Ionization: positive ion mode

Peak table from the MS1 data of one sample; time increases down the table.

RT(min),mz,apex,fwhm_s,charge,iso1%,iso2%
13.57,302.970,6.1e1,8,-,-,-
13.57,140.995,3.0e1,4,-,-,-
13.58,639.078,1.9e1,5,-,-,-
13.58,300.973,1.8e1,6,-,-,-
13.60,540.167,3.9e1,4,-,-,-
13.61,112.522,3.5e1,15,-,-,-
13.61,101.516,1.3e1,6,-,-,-
13.61,271.087,2.2e1,3,-,-,-
13.63,270.090,4.4e1,4,-,-,-
13.63,113.019,2.9e1,10,-,-,-
13.63,115.967,2.7e1,6,-,-,-
13.64,243.881,3.1e1,7,-,-,-
13.64,101.074,1.8e1,7,-,-,-
13.64,291.598,1.8e1,3,-,-,-
13.64,241.876,1.6e1,12,-,-,-
13.66,110.022,2.4e1,17,-,-,-
13.67,141.987,4.7e1,7,-,-,-
13.67,145.953,1.7e1,8,-,-,-
13.68,100.015,2.6e1,9,-,-,-
13.69,435.230,1.9e1,6,-,-,-
13.71,245.880,1.4e1,5,-,-,-
13.72,182.967,3.6e1,9,-,-,-
13.72,263.229,2.4e1,6,-,-,-
13.72,483.233,1.5e1,5,-,-,-
13.72,144.981,1.1e1,3,-,-,-
13.74,417.220,6.0e1,8,-,-,-
13.74,140.996,4.3e1,19,-,-,-
13.74,336.310,2.6e1,6,-,-,-
13.75,143.962,5.5e1,25,-,-,-
13.76,158.966,1.9e1,6,-,-,-
13.77,184.984,5.3e1,5,-,-,-
13.77,145.958,2.6e1,3,-,-,-
13.77,137.970,1.3e1,6,-,-,-
13.80,524.342,7.3e1,6,-,-,-
13.80,143.965,5.4e1,5,-,-,-
13.80,256.901,1.5e1,5,-,-,-
13.80,117.966,1.3e1,9,-,-,-
13.81,115.967,2.6e1,7,-,-,-
13.83,113.968,1.7e1,9,-,-,-
13.83,263.233,2.6e1,7,-,-,-
13.83,223.985,2.3e1,12,-,-,-
13.83,138.980,1.8e1,7,-,-,-
13.84,115.971,3.1e1,17,-,-,-
13.85,429.296,2.6e1,3,-,-,-
13.85,101.077,1.9e1,6,-,-,-
13.85,341.264,1.1e1,5,-,-,-
13.87,114.017,1.3e1,7,-,-,-
13.88,113.019,3.5e1,54,-,-,-
13.89,223.985,2.3e1,12,-,-,-
13.90,111.524,5.6e1,96,-,-,-
13.90,145.959,2.3e1,8,-,-,-
13.93,110.024,2.1e1,4,-,-,-
13.94,101.510,1.6e1,3,-,-,-
13.94,158.962,2.0e1,4,-,-,-
13.95,141.987,4.1e1,6,-,-,-
13.95,245.874,1.9e1,9,-,-,-
13.95,457.202,1.8e1,15,-,-,-
13.95,117.963,1.7e1,4,-,-,-
13.96,140.999,4.6e1,9,-,-,-
13.96,245.879,2.1e1,5,-,-,-
13.96,435.226,1.2e1,7,-,-,-
13.97,243.879,4.2e1,22,-,-,-
13.97,115.971,2.8e1,7,-,-,-
13.97,183.964,1.4e1,6,-,-,-
13.98,182.962,3.4e1,4,-,-,-
13.98,142.993,2.6e1,6,-,-,-
13.98,137.968,1.2e1,4,-,-,-
13.98,117.966,1.2e1,6,-,-,-
13.99,101.073,1.6e1,12,-,-,-
13.99,141.978,5.1e1,8,-,-,-
14.02,137.972,1.2e1,7,-,-,-
14.03,223.989,2.5e1,7,-,-,-
14.05,145.957,2.9e1,7,-,-,-
14.05,486.087,4.4e1,4,-,-,-
14.05,337.259,3.5e1,8,-,-,-
14.05,487.080,3.1e1,4,-,-,-
14.05,165.993,1.8e1,8,-,-,-
14.05,156.994,1.1e1,4,-,-,-
14.06,446.102,1.7e1,5,-,-,-
14.07,417.218,2.8e1,3,-,-,-
14.07,100.014,2.1e1,10,-,-,-
14.08,113.969,2.1e1,10,-,-,-
14.09,186.979,4.7e1,23,-,-,-
14.09,115.969,3.0e1,20,-,-,-
14.09,313.891,1.6e1,5,-,-,-
14.10,263.232,4.1e1,4,-,-,-
14.10,100.514,6.6e1,92,-,-,-
14.10,101.513,1.5e1,13,-,-,-
14.10,138.979,1.2e1,5,-,-,-
14.11,182.966,3.4e1,9,-,-,-
14.13,417.225,2.3e1,4,-,-,-
14.14,578.522,1.1e1,8,-,-,-
14.15,337.135,5.1e1,4,-,-,-
14.15,280.229,4.8e1,5,-,-,-
14.15,753.375,1.5e1,4,-,-,-
14.16,243.877,4.1e1,4,-,-,-
14.16,284.907,2.4e1,8,-,-,-
14.16,261.215,1.7e1,5,-,-,-
14.17,112.521,3.3e1,24,-,-,-
14.18,142.990,2.4e1,6,-,-,-
14.18,110.026,2.2e1,5,-,-,-
14.18,101.074,1.9e1,6,-,-,-
14.18,753.366,1.4e1,4,-,-,-
14.19,417.217,2.9e1,6,-,-,-
14.21,143.962,5.5e1,10,-,-,-
14.21,711.413,5.7e1,6,1,50,-
14.21,182.966,4.2e1,3,-,-,-
14.21,497.283,2.9e1,4,-,-,-
14.22,385.178,1.8e1,3,-,-,-
14.22,142.995,1.8e1,7,-,-,-
14.22,550.379,1.7e1,5,-,-,-
14.23,243.882,4.2e1,5,-,-,-
14.23,186.976,3.1e1,10,-,-,-
14.23,728.436,2.3e1,7,-,-,-
14.24,549.387,3.6e1,4,-,-,-
14.24,712.410,2.4e1,5,-,-,-
14.24,144.980,1.4e1,2,-,-,-
14.25,165.987,2.4e1,6,-,-,-
14.26,270.597,1.1e1,3,-,-,-
14.27,113.970,1.1e1,4,-,-,-
14.28,337.262,5.3e1,6,-,-,-
14.28,578.159,2.1e1,3,-,-,-
14.28,241.886,1.8e1,5,-,-,-
14.28,113.966,1.4e1,6,-,-,-
14.29,245.221,2.4e1,6,-,-,-
14.29,356.264,1.2e1,4,-,-,-
14.30,143.965,5.9e1,17,-,-,-
14.30,111.522,4.8e1,8,-,-,-
14.30,223.985,2.8e1,8,-,-,-
14.30,633.362,1.8e1,6,-,-,-
14.30,110.025,1.6e1,5,-,-,-
14.30,554.520,1.5e1,4,-,-,-
14.30,685.081,1.3e1,4,-,-,-
14.31,599.374,1.7e1,4,-,-,-
14.32,753.383,1.5e1,4,-,-,-
14.33,467.083,1.1e1,3,-,-,-
14.34,540.165,5.4e1,4,-,-,-
14.35,313.260,1.9e1,5,-,-,-
14.35,487.326,1.5e1,4,-,-,-
14.36,536.151,2.4e1,3,-,-,-
14.36,304.965,1.4e1,3,-,-,-
14.36,648.604,1.2e1,4,-,-,-
14.37,302.974,3.4e1,4,-,-,-
14.38,542.153,2.8e1,3,-,-,-
14.38,948.456,1.9e1,3,-,-,-
14.38,457.201,1.4e1,6,-,-,-
14.38,1043.344,1.1e1,5,-,-,-
14.38,538.152,2.5e1,5,-,-,-
14.38,640.091,1.6e1,6,-,-,-
14.38,245.871,1.5e1,5,-,-,-
14.39,271.588,3.4e1,6,-,-,-
14.39,502.689,2.4e1,5,-,-,-
14.39,580.169,1.9e1,7,-,-,-
14.40,449.226,4.7e1,7,-,-,-
14.40,686.086,1.5e1,4,-,-,-
14.40,1123.292,1.3e1,4,-,-,-
14.41,467.235,5.4e1,9,-,-,-
14.41,182.960,3.2e1,6,-,-,-
14.41,1025.371,1.3e1,5,-,-,-
14.42,639.083,4.4e1,6,-,-,-
14.42,1504.559,1.4e1,7,-,-,-
14.43,537.158,5.6e1,9,-,-,-
14.43,140.994,3.1e1,3,-,-,-
14.43,1077.294,1.3e1,6,-,-,-
14.43,1019.365,2.5e1,8,-,-,-
14.44,947.450,4.6e1,5,-,-,-
14.44,101.076,2.8e1,27,-,-,-
14.44,780.782,1.5e1,5,-,-,-
14.44,300.973,1.3e1,6,-,-,-
14.45,511.192,6.5e1,5,-,-,-
14.45,271.586,3.0e1,4,-,-,-
14.45,291.102,1.9e1,11,-,-,-
14.45,780.754,1.6e1,5,-,-,-
14.46,503.188,3.5e1,11,-,-,-
14.46,527.199,2.5e1,5,-,-,-
14.46,110.022,2.0e1,17,-,-,-
14.47,967.482,4.4e1,10,-,-,-
14.47,1009.403,2.0e1,4,-,-,-
14.47,503.699,1.4e1,7,-,-,-
14.47,634.575,1.3e1,3,-,-,-
14.47,504.408,1.2e1,4,-,-,-
14.48,270.588,6.5e1,8,-,-,-
14.48,511.199,6.2e1,12,2,75,-
14.48,1023.373,4.7e1,10,1,61,-
14.48,948.441,3.3e1,5,-,-,-
14.48,543.155,3.2e1,7,-,-,-
14.48,145.958,2.3e1,6,-,-,-
14.48,367.174,2.2e1,4,-,-,-
14.48,580.185,1.9e1,3,-,-,-
14.48,117.967,1.1e1,6,-,-,-
14.49,291.601,3.3e1,8,-,-,-
14.49,538.155,2.9e1,3,-,-,-
14.49,510.197,1.9e1,3,-,-,-
14.49,304.958,1.8e1,4,-,-,-
14.49,578.536,1.5e1,5,-,-,-
14.49,514.282,1.4e1,10,-,-,-
14.49,576.510,1.3e1,3,-,-,-
14.49,502.193,6.1e1,10,-,-,-
14.49,988.446,5.0e1,9,-,-,-
14.49,302.965,4.5e1,14,-,-,-
